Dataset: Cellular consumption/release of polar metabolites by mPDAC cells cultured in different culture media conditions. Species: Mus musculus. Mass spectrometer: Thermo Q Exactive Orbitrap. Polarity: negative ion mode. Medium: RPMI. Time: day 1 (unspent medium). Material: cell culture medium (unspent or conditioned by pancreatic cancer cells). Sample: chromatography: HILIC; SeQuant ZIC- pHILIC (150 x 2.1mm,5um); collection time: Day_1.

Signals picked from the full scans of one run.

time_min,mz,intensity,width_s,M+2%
12.35,201.967,3.5e4,12,-
12.35,172.951,3.3e4,30,-
12.35,274.882,2.7e4,60,-
12.35,168.983,2.3e4,11,-
12.37,147.041,9.1e4,11,-
12.37,255.094,4.9e4,11,-
12.37,209.936,4.9e4,29,-
12.37,135.031,2.8e4,22,-
12.37,638.149,2.3e4,10,-
12.37,211.933,2.1e4,35,-
12.37,275.937,2.0e4,44,-
12.37,475.846,1.9e4,11,-
12.37,215.058,1.9e4,16,-
12.37,400.865,1.8e4,10,-
12.37,284.092,1.7e4,7,-
12.39,240.075,1.3e5,18,-
12.39,292.894,9.6e4,30,-
12.39,115.921,2.4e4,7,-
12.39,154.088,2.2e4,76,-
12.39,294.907,2.1e4,71,-
12.39,117.930,1.8e4,30,-
12.39,297.920,1.7e4,11,-
12.41,243.049,9.4e4,12,-
12.41,169.987,7.7e4,12,-
12.41,293.178,5.4e4,69,-
12.41,314.603,2.6e4,15,-
12.41,236.955,2.3e4,33,-
12.41,144.068,2.0e4,18,-
12.41,247.964,2.0e4,11,-
12.43,315.105,1.4e5,15,-
12.43,353.152,9.1e4,13,-
12.43,630.215,3.3e4,12,-
12.43,371.871,3.1e4,32,-
12.43,372.869,1.9e4,17,-
12.43,335.057,1.9e4,6,-
12.43,187.063,1.8e4,15,-
12.45,631.218,2.0e5,15,-
12.45,285.124,1.3e5,13,-
12.45,311.904,7.3e4,27,-
12.45,653.199,3.1e4,15,-
12.45,299.112,2.9e4,13,-
12.45,194.941,2.8e4,27,-
12.45,293.893,2.3e4,35,-
12.47,90.995,1.3e5,6,-
12.47,155.948,3.0e4,35,-
12.47,172.967,2.6e4,25,-
12.47,184.038,2.4e4,25,-
12.47,87.046,2.3e4,52,-
12.47,489.070,2.2e4,29,-
12.47,553.866,2.1e4,8,-
12.47,288.012,2.1e4,16,-
12.49,227.080,2.1e5,12,-
12.49,78.919,5.2e4,61,-
12.49,418.911,2.8e4,18,-
12.49,633.214,2.8e4,8,-
12.49,253.886,2.5e4,60,-
12.49,396.868,2.5e4,29,-
12.49,136.937,2.2e4,32,-
12.49,423.933,1.8e4,10,-
12.51,370.872,8.9e4,28,-
12.51,313.933,5.3e4,29,-
12.51,115.004,4.9e4,18,-
12.51,287.955,4.2e4,15,-
12.51,312.902,4.0e4,28,-
12.51,638.135,3.2e4,15,-
12.51,134.866,2.0e4,12,-
12.51,200.953,1.7e4,19,-
12.53,288.952,1.5e5,16,-
12.53,340.933,1.2e5,13,28
12.53,233.926,9.5e4,29,-
12.53,94.994,6.5e4,21,-
12.53,234.923,5.9e4,33,-
12.53,290.958,4.7e4,11,-
12.53,162.961,3.4e4,27,-
12.53,467.145,2.8e4,34,-
12.53,209.978,2.3e4,28,-
12.53,289.952,2.0e4,11,-
12.53,211.099,1.8e4,17,-
12.53,237.952,1.8e4,17,-
12.55,264.962,1.0e5,13,-
12.55,366.930,6.7e4,17,26
12.55,228.934,4.4e4,40,-
12.55,94.973,3.6e4,23,-
12.55,320.898,3.0e4,41,-
12.55,264.952,2.7e4,13,-
12.55,335.905,2.6e4,56,-
12.55,212.981,2.2e4,16,-
12.55,117.930,2.2e4,9,-
12.55,415.879,1.9e4,24,-
12.55,365.933,1.7e4,13,-
12.55,175.956,1.7e4,19,-
12.57,210.974,9.1e4,16,-
12.57,263.954,4.0e4,12,-
12.57,159.532,3.3e4,12,-
12.59,254.884,1.9e5,60,-
12.59,270.105,1.8e5,13,-
12.59,336.901,9.9e4,50,-
12.59,484.883,7.6e4,32,-
12.59,247.059,6.7e4,10,-
12.59,351.109,2.3e4,9,-
12.59,562.862,2.3e4,28,-
12.59,242.105,2.3e4,42,-
12.59,374.955,2.2e4,21,-
12.59,133.925,2.0e4,18,-
12.59,865.188,2.0e4,23,-
12.59,413.882,2.0e4,44,-
12.61,406.906,1.2e5,32,-
12.61,255.086,9.1e4,9,-
12.61,456.087,4.6e4,15,-
12.61,189.042,3.4e4,26,-
12.61,486.880,2.0e4,13,-
12.61,206.952,1.8e4,47,-
12.63,534.064,2.9e4,12,-
12.63,278.923,1.8e4,9,-
12.65,158.011,7.4e4,34,-
12.65,115.004,3.9e4,13,-
12.65,137.988,2.3e4,79,-
12.69,426.883,1.6e5,11,16
12.69,408.872,3.7e4,9,-
12.69,94.973,2.9e4,13,-
12.69,159.593,1.9e4,22,-
12.71,253.916,1.6e5,10,-
12.71,254.913,1.4e5,10,-
12.71,176.935,1.2e5,10,-
12.71,175.938,1.1e5,10,-
12.71,452.880,5.5e4,11,-
12.71,331.894,5.4e4,9,-
12.71,159.535,4.8e4,22,-
12.71,238.893,4.5e4,11,-
12.71,192.949,3.9e4,12,-
12.73,272.916,1.2e5,8,-
12.73,218.946,7.9e4,10,-
12.73,195.928,6.8e4,7,-
12.73,97.960,6.7e4,11,-
12.73,374.902,6.1e4,11,-
12.73,158.936,5.9e4,16,-
12.73,336.861,4.1e4,7,-
12.73,159.532,3.7e4,11,-
12.73,332.891,3.5e4,9,-
12.73,356.891,3.2e4,9,-
12.73,638.117,3.0e4,12,-
12.73,274.920,2.6e4,11,-
12.73,180.944,2.4e4,13,-
12.73,254.896,2.2e4,5,-
12.73,373.906,1.8e4,7,-
12.75,295.009,1.5e5,7,-
12.75,196.933,9.3e4,6,-
12.75,288.989,4.7e4,7,-
12.75,296.924,4.4e4,10,-
12.75,254.906,4.0e4,8,-
12.75,238.903,3.1e4,16,-
12.75,224.908,2.6e4,18,-
12.75,504.860,2.6e4,6,-
12.75,178.027,2.4e4,11,-
12.75,217.950,1.9e4,8,-
12.77,138.972,1.7e5,17,-
12.77,134.037,1.3e5,15,-
12.77,455.975,3.6e4,10,-
12.77,300.012,2.8e4,11,-
12.77,335.094,1.9e4,8,-
12.77,638.232,1.7e4,10,-
12.79,377.998,2.0e5,8,-
12.79,456.971,1.1e5,10,-
12.79,293.999,8.4e4,12,-
12.79,173.010,7.5e4,17,-
12.79,302.015,5.2e4,12,-
12.79,303.012,4.2e4,10,-
12.79,115.004,3.7e4,10,-
12.79,152.048,3.2e4,19,-
12.79,125.901,2.2e4,19,-
12.79,534.949,2.1e4,10,-
12.79,303.020,1.9e4,8,-
12.81,118.943,1.3e5,15,-
12.81,371.977,7.5e4,10,-
12.81,450.951,4.2e4,10,-
12.81,260.875,3.8e4,12,-
12.81,865.181,3.0e4,15,-
12.81,424.062,3.0e4,6,-
12.81,523.377,2.8e4,71,-
12.81,662.403,2.6e4,50,-
12.81,423.937,2.5e4,46,-
12.81,350.363,2.2e4,62,-
12.81,753.665,1.9e4,24,-
12.81,188.418,1.9e4,29,-
12.81,184.704,1.9e4,99,-
12.81,294.402,1.9e4,198,-
12.81,97.989,1.8e4,19,-
12.81,136.086,1.8e4,53,-
12.81,162.539,1.7e4,190,-
12.83,111.010,1.0e5,15,-
12.83,90.019,9.9e4,10,-
12.83,194.050,7.6e4,15,-
12.83,195.035,4.9e4,12,-
12.83,394.013,3.6e4,7,-
12.83,216.295,1.9e4,233,-
12.83,469.735,1.8e4,49,-
12.85,252.926,1.2e5,13,-
12.85,316.035,5.4e4,11,-
12.85,89.043,4.5e4,11,-
12.85,325.187,2.0e4,10,-
12.87,197.069,4.1e4,13,-
12.87,348.915,3.6e4,8,-
12.87,160.951,2.1e4,98,-
12.87,261.040,1.9e4,12,-
12.87,86.025,1.9e4,44,-
12.87,115.984,1.7e4,11,-
12.89,211.057,1.8e5,11,-
12.89,272.073,6.7e4,38,-
12.89,330.904,6.2e4,8,-
12.89,175.026,5.7e4,16,-
12.89,275.937,2.6e4,79,-
12.89,257.926,2.0e4,106,-
12.91,262.955,1.1e5,28,-
12.91,214.065,5.9e4,11,-
12.91,150.032,2.3e4,13,-
12.91,629.057,1.9e4,12,-
12.93,237.555,3.4e4,5,-
12.93,115.921,1.9e4,14,-
12.95,136.045,1.2e5,46,-
12.95,172.966,3.9e4,19,-
12.95,135.097,2.2e4,13,-
12.95,138.020,1.8e4,22,-
12.97,138.989,1.1e5,114,-
12.97,136.937,2.9e4,7,-
12.97,227.072,2.3e4,10,-
12.97,501.175,2.2e4,18,-
12.97,104.529,2.1e4,16,-
12.97,388.045,1.9e4,18,-
12.97,159.477,1.7e4,10,-
12.99,94.994,9.2e4,8,-
12.99,638.127,3.2e4,22,-
12.99,86.685,2.1e4,21,-
12.99,668.103,1.9e4,7,-
12.99,149.996,1.8e4,11,-
12.99,180.953,1.8e4,24,-
13.01,310.067,1.5e5,17,-
13.01,335.029,2.5e4,10,-
13.01,553.821,2.1e4,8,-
13.01,290.173,1.7e4,8,-
13.03,172.951,6.5e4,20,-
13.03,256.238,2.6e4,20,-
13.03,164.037,1.9e4,94,-
13.03,171.076,1.7e4,12,-
13.05,172.953,5.9e4,12,-
13.05,137.988,2.2e4,18,-
13.07,383.028,2.9e4,14,-
13.07,306.050,2.3e4,16,-
13.07,136.963,2.0e4,23,-
13.07,238.110,1.9e4,13,-
13.09,131.047,3.6e4,45,-
13.09,139.977,2.3e4,13,-
13.09,215.965,2.0e4,11,-
13.09,256.881,1.8e4,33,-
13.09,175.963,1.8e4,18,-
13.09,142.052,1.7e4,70,-
13.11,115.004,4.9e4,14,-
13.11,424.059,2.7e4,8,-
13.11,221.156,2.4e4,21,-
13.11,391.911,2.1e4,13,-
13.11,315.930,1.9e4,13,-
13.13,188.094,4.3e4,64,-
13.13,184.063,2.8e4,81,-
13.13,337.901,2.7e4,52,-
13.13,74.994,1.9e4,27,-
13.15,147.041,2.4e4,17,-
13.15,100.005,1.8e4,28,-
13.15,264.910,1.8e4,11,-
13.17,104.004,2.8e4,10,-
13.17,140.073,2.1e4,58,-
13.19,99.009,1.8e4,30,-
13.21,435.134,2.2e4,12,-
13.21,157.052,2.2e4,42,-
13.21,865.187,2.2e4,12,-
13.23,334.101,2.7e4,36,-
13.23,116.036,2.4e4,7,-
13.25,135.031,2.9e4,42,-
13.25,171.068,2.6e4,35,-
13.27,436.138,2.0e5,13,-
13.27,154.967,7.3e4,16,-
13.27,412.095,2.3e4,46,-
13.27,217.565,1.9e4,8,-
13.27,121.042,1.8e4,8,-
13.27,242.105,1.7e4,23,-
13.27,753.670,1.7e4,13,-
13.30,270.937,3.3e4,35,-
13.30,316.113,2.1e4,6,-
13.30,172.938,1.9e4,16,-
13.30,469.737,1.7e4,19,-
13.32,370.872,1.0e5,56,-
13.32,294.891,2.8e4,89,-
13.32,312.893,2.1e4,47,-
13.32,360.891,1.8e4,40,-
13.32,112.041,1.8e4,24,-
13.34,480.155,7.4e4,13,-
13.34,330.904,5.0e4,44,-
13.34,94.985,3.0e4,17,-
13.36,159.532,2.2e4,10,-
13.36,123.990,2.1e4,59,-
13.36,179.036,1.9e4,36,-
13.38,254.884,2.0e5,73,-
13.38,414.879,4.3e4,45,-
13.38,371.871,3.6e4,19,-
13.38,398.876,2.6e4,67,-
13.38,638.137,2.6e4,6,-
13.38,486.880,2.5e4,18,-
13.38,426.893,2.1e4,42,-
13.38,189.078,1.9e4,73,-
13.38,498.832,1.8e4,27,-
13.42,94.994,8.4e4,5,-
13.42,78.919,4.9e4,67,-
13.42,137.941,4.5e4,40,-
13.44,468.110,4.3e4,13,-
13.44,362.061,3.6e4,38,-
13.44,224.918,3.5e4,47,-
13.44,133.993,2.0e4,23,-
13.44,265.150,1.9e4,13,-
13.46,287.914,3.9e4,9,-
13.46,485.137,2.3e4,50,-
13.46,292.202,1.9e4,38,-
13.48,348.915,4.8e4,42,-
13.48,172.971,4.3e4,10,-
13.48,358.883,3.0e4,59,-
13.48,424.059,2.9e4,10,-
13.48,332.899,2.6e4,85,-
13.48,255.883,2.4e4,40,-
13.48,467.144,2.3e4,64,-
13.50,259.923,2.0e4,39,-
13.52,94.978,9.0e4,35,-
13.52,104.004,3.4e4,22,-
13.52,156.068,2.3e4,10,-
13.52,388.895,2.1e4,7,-
13.52,553.873,2.0e4,9,-
13.52,139.977,1.8e4,15,-
13.52,396.868,1.8e4,35,-
13.54,209.936,6.8e4,56,-
13.54,140.920,3.7e4,86,-
13.54,178.027,2.1e4,10,-
13.54,335.055,1.9e4,10,-
13.54,499.152,1.7e4,44,-
13.56,94.994,1.0e5,12,-
13.56,172.971,4.6e4,17,-
13.56,89.044,4.3e4,10,-
13.56,173.010,2.2e4,16,-
13.56,662.394,2.1e4,12,-
13.56,159.593,1.9e4,52,-
13.56,486.880,1.7e4,21,-
13.58,484.883,8.8e4,44,-
13.58,335.904,2.4e4,35,-
13.58,170.084,1.9e4,148,-
13.58,137.987,1.8e4,11,-
13.60,406.906,1.5e5,46,-
13.60,228.934,6.7e4,92,-
13.60,376.894,2.0e4,26,-
13.62,162.962,6.2e4,87,-
13.64,134.974,4.0e4,62,-
13.64,489.070,2.9e4,23,-
13.64,227.131,2.2e4,85,-
13.66,241.059,6.5e4,13,-
13.66,354.881,2.4e4,21,-
13.66,544.850,1.7e4,15,-
13.68,135.946,1.1e5,46,-
13.68,142.918,3.5e4,69,-
13.68,865.175,2.1e4,40,-
13.68,212.930,2.1e4,55,-
13.68,372.869,2.0e4,50,-
13.70,286.914,1.6e5,63,-
13.70,332.862,5.2e4,58,-
13.70,320.898,3.6e4,63,-
13.70,104.004,3.1e4,19,-
13.70,408.902,2.4e4,44,-
13.70,127.949,2.1e4,59,-
13.72,252.886,1.9e5,69,-
13.72,411.093,1.2e5,62,-
13.72,316.850,4.7e4,28,-
13.72,407.905,3.8e4,38,-
13.72,220.938,3.2e4,29,-
13.72,485.882,3.0e4,12,-
13.72,325.187,2.7e4,24,-
13.72,297.920,2.3e4,29,-
13.72,150.032,1.9e4,9,-
13.72,268.903,1.8e4,51,-
13.74,312.901,6.7e4,92,-
13.74,159.536,3.5e4,23,-
13.74,294.906,3.1e4,38,-
13.74,211.933,2.9e4,65,-
13.74,474.845,2.8e4,39,-
13.74,159.594,2.0e4,27,-
13.74,350.363,1.9e4,52,-
13.76,298.916,6.4e4,94,-
13.76,115.004,4.3e4,51,-
13.76,206.952,3.5e4,19,-
13.76,222.917,2.3e4,46,-
13.76,414.848,2.3e4,44,-
13.76,662.396,2.1e4,15,-
13.78,311.904,9.8e4,92,-
13.78,314.850,3.2e4,25,-
13.78,178.055,2.2e4,15,-
13.78,466.872,2.1e4,38,-
13.78,420.858,2.0e4,45,-
13.78,180.960,1.9e4,53,-
